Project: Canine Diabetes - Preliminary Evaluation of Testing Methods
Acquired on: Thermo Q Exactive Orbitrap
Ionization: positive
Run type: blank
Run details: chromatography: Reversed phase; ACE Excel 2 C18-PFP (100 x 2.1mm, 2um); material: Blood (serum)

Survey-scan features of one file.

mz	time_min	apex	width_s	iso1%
111.0534	15.54	2.0e5	1	-
100.0111	15.54	1.7e5	41	-
111.1423	15.55	8.7e4	2	-
89.0081	15.56	4.5e5	3	-
91.0084	15.56	3.3e5	5	-
110.8994	15.56	8.7e4	1	-
110.9893	15.56	2.8e5	8	-
81.5204	15.57	2.2e5	5	-
111.0544	15.57	1.5e5	4	-
87.0916	15.58	2.2e5	1	-
174.0897	15.58	9.3e4	3	-
311.2937	15.59	1.0e5	2	-
100.0138	15.59	1.8e5	34	-
81.0447	15.60	3.5e5	6	-
86.0793	15.60	1.0e5	3	-
89.0081	15.60	3.7e5	1	-
434.2616	15.60	1.8e5	9	-
92.5031	15.60	2.7e5	5	-
92.0062	15.61	1.1e5	5	-
91.0083	15.61	3.3e5	3	-
89.5066	15.62	4.2e5	5	-
112.0503	15.63	1.3e5	8	-
93.5030	15.63	9.3e4	17	-
111.9870	15.63	1.1e5	26	-
92.0062	15.63	1.0e5	1	-
89.0081	15.64	4.4e5	2	-
97.0760	15.64	4.6e5	74	-
91.0082	15.64	2.7e5	1	-
70.9910	15.64	1.8e5	6	-
111.0533	15.64	2.1e5	1	-
81.5204	15.65	1.9e5	3	-
92.5031	15.66	2.6e5	5	-
559.1302	15.66	2.0e5	3	44
519.1379	15.66	1.7e5	3	-
520.1387	15.66	9.7e4	3	53
223.0625	15.66	9.0e4	3	-
371.1002	15.66	3.1e5	3	37
92.0063	15.67	1.1e5	3	-
81.5204	15.68	1.9e5	1	-
87.0916	15.68	1.9e5	1	-
91.0084	15.68	3.1e5	3	-
70.9910	15.69	1.6e5	2	-
111.5188	15.70	7.0e5	2	-
89.0081	15.70	4.2e5	3	-
70.9909	15.71	1.4e5	1	-
81.5204	15.71	2.1e5	5	-
389.2676	15.71	1.2e5	5	30
92.0064	15.71	9.6e4	2	-
92.5031	15.72	2.4e5	1	-
96.0554	15.72	9.4e4	22	-
89.0081	15.73	4.2e5	2	-
81.0447	15.73	4.1e5	4	-
121.0635	15.73	1.1e5	1	-
128.0818	15.75	2.5e5	53	-
70.9910	15.75	1.6e5	2	-
89.0081	15.75	4.2e5	1	-
91.0084	15.75	3.3e5	4	-
92.0063	15.75	1.2e5	2	-
270.2783	15.77	2.0e5	3	19
112.0505	15.78	1.2e5	2	-
89.5066	15.78	3.9e5	3	-
111.9868	15.78	1.1e5	3	-
367.1881	15.78	1.5e5	3	-
835.6020	15.79	4.1e5	105	-
832.5810	15.79	4.8e5	108	-
136.0617	15.79	9.5e4	3	-
92.5032	15.79	2.8e5	4	-
81.5204	15.79	1.7e5	2	-
70.9910	15.80	1.7e5	2	-
111.0543	15.80	1.5e5	11	-
109.1014	15.80	9.0e4	3	-
127.1115	15.80	4.7e5	3	-
422.2891	15.80	4.6e5	2	28
427.2442	15.80	3.3e5	2	26
405.2626	15.80	2.9e5	3	30
102.0659	15.80	9.4e4	67	-
149.0229	15.80	9.0e4	3	-
371.3573	15.81	1.6e5	57	-
174.0898	15.81	9.0e4	3	-
92.0064	15.81	1.1e5	3	-
112.0505	15.81	1.1e5	1	-
114.5186	15.82	9.9e4	1	-
452.2392	15.82	2.4e5	40	-
89.5066	15.83	4.0e5	4	-
89.0081	15.83	3.8e5	1	-
78.9987	15.83	9.8e4	13	-
70.9910	15.84	1.9e5	6	-
284.9101	15.84	2.1e5	200	-
92.0063	15.84	1.4e5	4	-
91.0084	15.85	3.2e5	2	-
110.9890	15.86	3.1e5	7	-
434.2615	15.86	1.8e5	4	-
81.5203	15.87	1.8e5	1	-
110.8973	15.87	9.6e4	2	-
111.9860	15.87	1.2e5	6	-
81.0447	15.87	3.5e5	2	-
111.1420	15.88	9.3e4	3	-
286.9056	15.88	1.0e5	92	-
81.5204	15.90	2.0e5	4	-
419.7481	15.90	8.8e4	2	-
91.0083	15.91	3.4e5	2	-
92.5032	15.91	3.1e5	8	-
92.0061	15.91	1.0e5	3	-
89.0081	15.92	4.4e5	6	-
112.0503	15.92	1.3e5	2	-
110.9890	15.92	3.1e5	14	-
114.5179	15.92	8.8e4	3	-
81.0447	15.93	4.4e5	3	-
99.0916	15.93	8.7e4	6	-
92.0058	15.94	8.8e4	1	-
81.0447	15.94	3.7e5	3	-
92.5031	15.95	2.8e5	1	-
89.0081	15.95	4.1e5	1	-
81.5203	15.95	1.6e5	1	-
162.1023	15.95	9.3e4	5	-
70.9910	15.95	1.8e5	2	-
111.1425	15.96	1.5e5	3	-
92.0063	15.96	1.1e5	2	-
110.8965	15.96	1.3e5	2	-
111.9861	15.96	1.2e5	4	-
81.5204	15.96	1.8e5	1	-
126.1025	15.97	4.1e5	20	-
111.0506	15.97	3.0e5	4	-
174.0897	15.97	1.1e5	3	-
796.5853	15.97	1.1e5	2	-
179.0925	15.97	9.0e4	1	-
130.0972	15.97	9.4e4	17	-
89.0081	15.98	4.6e5	3	-
89.5066	15.98	3.9e5	3	-
92.5031	15.98	3.2e5	3	-
81.5203	15.98	1.8e5	1	-
91.0083	15.99	3.3e5	2	-
111.0534	15.99	2.0e5	4	-
92.0063	15.99	1.0e5	1	-
84.0554	15.99	9.2e4	3	-
256.9152	15.99	1.9e5	129	-
434.7621	15.99	1.9e5	112	-
256.2992	16.00	1.1e5	7	15
70.9910	16.00	2.2e5	2	-
110.8972	16.00	9.6e4	4	-
92.0062	16.01	1.2e5	1	-
332.2790	16.01	1.0e5	3	-
315.2522	16.01	4.8e5	4	-
118.0279	16.01	2.7e5	230	-
70.9910	16.02	2.0e5	1	-
84.0637	16.02	5.6e5	1	-
92.0064	16.02	1.3e5	5	-
89.0081	16.03	4.1e5	1	-
337.2341	16.03	1.2e5	3	-
316.2557	16.03	1.0e5	4	-
89.5066	16.03	4.2e5	1	-
92.5032	16.03	3.2e5	3	-
434.2617	16.04	1.7e5	7	-
796.5850	16.04	9.8e4	2	-
94.0451	16.04	9.0e4	2	-
112.0504	16.04	1.4e5	2	-
91.0084	16.05	3.5e5	3	-
111.0543	16.06	1.6e5	4	-
255.6447	16.06	2.6e5	3	32
331.2834	16.06	1.5e5	3	-
256.6425	16.06	8.9e4	3	-
235.1315	16.07	1.4e5	3	-
81.0448	16.07	3.9e5	7	-
87.0916	16.07	2.7e5	2	-
101.0345	16.07	1.7e5	5	-
160.9826	16.08	1.5e5	94	-
91.0055	16.08	1.2e5	2	-
89.0081	16.08	4.5e5	9	-
91.0084	16.08	4.0e5	2	-
282.2783	16.08	2.0e5	3	22
796.6146	16.08	1.3e5	57	-
84.0637	16.08	5.7e5	3	-
429.2606	16.08	1.1e5	3	30
81.5204	16.09	2.1e5	5	-
389.2675	16.09	1.5e5	3	28
92.5031	16.10	2.9e5	3	-
89.5067	16.11	4.1e5	3	-
87.0916	16.11	2.6e5	1	-
81.5204	16.11	1.6e5	2	-
131.0815	16.11	9.3e4	2	-
81.0447	16.11	4.7e5	1	-
92.5031	16.11	2.8e5	1	-
70.9910	16.11	1.9e5	3	-
111.9872	16.11	1.2e5	9	-
91.0084	16.12	3.6e5	5	-
127.1115	16.13	4.8e5	3	-
422.2898	16.13	1.7e5	3	21
427.2438	16.13	1.1e5	3	-
70.9910	16.14	1.7e5	6	-
108.0683	16.14	1.6e5	2	-
174.0897	16.14	1.1e5	2	-
111.0532	16.15	2.3e5	2	-
87.0916	16.16	2.4e5	2	-
81.5204	16.16	1.9e5	3	-
114.5180	16.16	9.7e4	8	-
92.0062	16.17	1.1e5	3	-
138.0659	16.17	1.2e5	11	-
174.0897	16.17	9.7e4	2	-
91.0084	16.18	3.4e5	4	-
81.5203	16.19	1.8e5	1	-
89.0081	16.20	3.4e5	1	5
111.0541	16.20	1.3e5	2	-
93.5030	16.20	8.8e4	3	-
92.5032	16.21	3.1e5	4	-
111.1425	16.21	9.9e4	4	-
126.0660	16.22	1.1e5	54	-
420.7575	16.22	8.9e4	3	-
89.0081	16.23	3.9e5	5	-
111.9865	16.23	1.2e5	11	-
92.0063	16.23	1.1e5	3	-
81.0447	16.23	4.3e5	9	-
92.5031	16.23	2.8e5	4	-
768.5921	16.23	1.2e5	62	-
126.0773	16.23	9.4e4	1	-
796.6132	16.24	1.1e5	4	-
91.0083	16.25	3.5e5	2	-
81.5204	16.26	1.8e5	4	-
111.1426	16.26	1.3e5	1	-
91.0082	16.27	3.4e5	1	-
81.5204	16.27	1.9e5	2	-
112.0505	16.27	1.2e5	2	-
91.0083	16.28	3.4e5	1	-
92.0063	16.28	1.1e5	1	-
110.9897	16.28	3.2e5	8	-
111.0510	16.29	3.3e5	32	-
129.0658	16.29	9.5e4	66	-
81.0448	16.29	5.7e5	3	-
111.0913	16.29	3.8e5	69	-
96.0555	16.29	1.6e5	2	-
92.0061	16.29	1.2e5	2	-
84.0554	16.29	1.2e5	1	-
94.0400	16.29	8.7e4	3	-
84.0637	16.30	6.4e5	14	-
112.0485	16.30	1.4e5	22	-
91.0083	16.30	3.0e5	1	-
113.5182	16.31	3.9e5	65	-
89.5066	16.31	4.3e5	5	-
128.1181	16.32	4.9e5	9	6
87.0916	16.32	2.8e5	2	-
99.0917	16.32	1.3e5	2	-
92.0063	16.32	1.2e5	3	-
93.5031	16.33	1.1e5	5	-
89.5066	16.34	3.6e5	4	-
91.0084	16.34	3.6e5	5	-
81.0448	16.35	4.0e5	1	-
174.0897	16.35	1.3e5	3	-
768.5962	16.35	1.1e5	2	-
81.5204	16.36	1.8e5	2	-
163.0975	16.37	1.8e5	16	-
140.0816	16.37	4.4e5	9	-
112.0865	16.37	2.0e5	17	-
81.5204	16.37	1.7e5	1	-
142.0974	16.37	1.5e5	42	-
92.5032	16.38	2.6e5	2	-
122.0711	16.39	4.6e5	48	7
87.0916	16.39	2.4e5	3	-
123.0790	16.39	2.3e5	2	-
115.0862	16.39	1.5e5	17	-
112.0504	16.39	1.4e5	5	-
131.0815	16.39	1.1e5	5	-
115.0502	16.39	1.1e5	12	-
107.0602	16.39	8.7e4	10	-
81.0447	16.39	5.2e5	2	-
81.5203	16.39	1.6e5	1	-
797.5868	16.39	9.5e4	13	-
108.0683	16.41	2.3e5	9	-
81.5204	16.42	1.6e5	3	-
207.0172	16.42	9.9e4	112	-
70.9910	16.42	2.0e5	13	-
111.0542	16.42	1.6e5	3	-
144.1130	16.44	1.1e5	12	-
92.5032	16.45	2.9e5	4	-
111.1423	16.45	1.4e5	6	-
445.3343	16.45	1.1e5	20	-
140.0816	16.45	3.7e5	5	9
87.0553	16.45	2.7e5	7	-
101.0345	16.45	1.8e5	2	-
92.0063	16.45	1.4e5	7	-
110.8971	16.45	1.2e5	3	-
506.3607	16.45	1.1e5	63	-
156.0764	16.45	1.0e5	2	-
768.5874	16.45	1.1e5	3	-
89.0081	16.46	3.8e5	12	-
70.9909	16.46	1.8e5	1	-
89.5066	16.46	3.8e5	5	-
81.5204	16.46	1.7e5	2	-
112.0504	16.46	1.4e5	3	-
90.5044	16.46	4.1e5	226	-
110.8996	16.46	8.8e4	1	-
91.0084	16.47	3.5e5	4	-
81.0447	16.48	4.6e5	4	-
89.5066	16.48	3.7e5	3	-
70.9910	16.48	1.9e5	5	-
433.7629	16.48	3.9e5	119	-
111.9869	16.49	1.2e5	18	-
179.0924	16.49	8.9e4	3	-
110.9899	16.49	3.1e5	18	-
92.5031	16.49	2.6e5	1	-
153.1133	16.50	1.7e5	6	-
81.5204	16.50	1.7e5	2	-
91.0082	16.50	3.5e5	1	-
123.0790	16.50	2.1e5	5	-
81.0447	16.51	4.7e5	2	-
111.0545	16.51	1.3e5	4	-
435.2633	16.52	1.1e5	16	-
89.0081	16.53	3.4e5	1	-
92.0064	16.53	1.2e5	8	-
768.5980	16.53	1.1e5	2	-
111.1429	16.54	8.9e4	1	-
796.6092	16.54	1.1e5	2	-
91.0082	16.55	3.6e5	3	-
103.9551	16.55	1.2e5	49	-
89.5066	16.56	3.7e5	3	-
81.5203	16.56	1.7e5	2	-
797.5817	16.56	1.2e5	11	-
89.0081	16.56	3.3e5	2	-
70.9910	16.56	1.9e5	3	-
434.2630	16.56	1.8e5	54	-
111.1419	16.58	1.0e5	1	-
87.0916	16.58	1.2e5	2	-
101.0345	16.58	9.7e4	3	-
81.0447	16.59	3.3e5	3	-
111.0535	16.59	1.8e5	2	-
110.9893	16.60	3.0e5	2	-
89.5066	16.60	3.9e5	2	-
422.2644	16.60	1.2e5	24	-
114.5179	16.60	9.6e4	4	-
286.6427	16.60	9.1e4	4	-
91.0084	16.60	3.8e5	3	-
413.2647	16.60	2.1e5	6	23
149.0228	16.61	2.3e5	6	-
111.1424	16.61	9.6e4	2	-
392.2866	16.62	4.2e5	6	20
110.9893	16.62	3.0e5	2	-
285.6447	16.63	2.4e5	6	31
112.0503	16.63	1.3e5	3	-
839.6324	16.63	1.0e5	28	-
89.5066	16.64	4.0e5	2	-
89.0081	16.64	3.6e5	9	-
91.0084	16.64	3.6e5	3	-
111.1427	16.65	8.9e4	1	-
81.5204	16.65	1.9e5	2	-
111.9863	16.65	1.2e5	6	-
121.0509	16.66	1.0e5	10	-
797.5777	16.66	9.9e4	3	-
94.0400	16.66	9.6e4	2	-
92.0063	16.66	1.6e5	3	-
85.0760	16.67	4.0e5	1	-
633.1476	16.67	9.4e4	3	56
629.1945	16.68	4.1e5	3	-
630.1921	16.68	3.1e5	3	41
140.0816	16.68	1.1e5	1	-
126.1025	16.68	1.0e5	1	-
89.5066	16.68	4.1e5	2	-
81.5203	16.68	1.7e5	1	-
628.1935	16.69	6.3e5	3	-
92.5032	16.69	3.0e5	2	-
93.5030	16.69	9.3e4	2	-
110.8967	16.69	9.1e4	1	-
110.9891	16.70	3.2e5	5	-
111.9863	16.70	1.2e5	3	-
81.5204	16.70	1.8e5	1	-
92.0062	16.71	1.1e5	1	-
81.5204	16.71	2.0e5	2	-
111.9861	16.72	1.2e5	2	-
111.0547	16.72	1.2e5	5	-
358.3668	16.73	3.8e5	6	-
70.9909	16.73	1.6e5	1	-
92.0062	16.73	1.1e5	2	-
797.5796	16.73	1.1e5	4	-
89.0080	16.74	3.4e5	2	-
359.3703	16.74	1.0e5	6	-
838.6267	16.74	2.1e5	107	-
796.5860	16.74	2.0e5	27	-
114.5181	16.74	9.1e4	7	-
813.6148	16.75	5.7e5	90	-
111.0512	16.75	3.1e5	13	-
92.0063	16.75	1.2e5	5	-
91.0084	16.75	3.4e5	6	-
92.5031	16.75	3.3e5	8	-
81.0447	16.75	2.4e5	7	-
142.9911	16.76	1.2e5	123	-
181.0141	16.77	2.6e5	74	-
145.9537	16.77	1.2e5	92	-
89.5066	16.77	4.5e5	3	-
833.5846	16.77	2.5e5	103	-
187.9834	16.77	1.5e5	64	-
140.9955	16.77	3.1e5	222	-
70.9909	16.77	1.7e5	2	-
111.9876	16.78	1.2e5	9	-
89.0081	16.78	3.3e5	3	-
131.4952	16.78	9.4e4	9	-
84.0576	16.78	1.3e5	13	-
836.6135	16.79	7.3e5	95	-
797.5862	16.79	1.0e5	12	-
794.6056	16.79	4.1e5	65	-
421.7630	16.79	2.4e5	45	-
762.5899	16.79	2.0e5	60	-
814.6202	16.79	1.8e5	44	-
141.5280	16.79	1.5e5	41	-
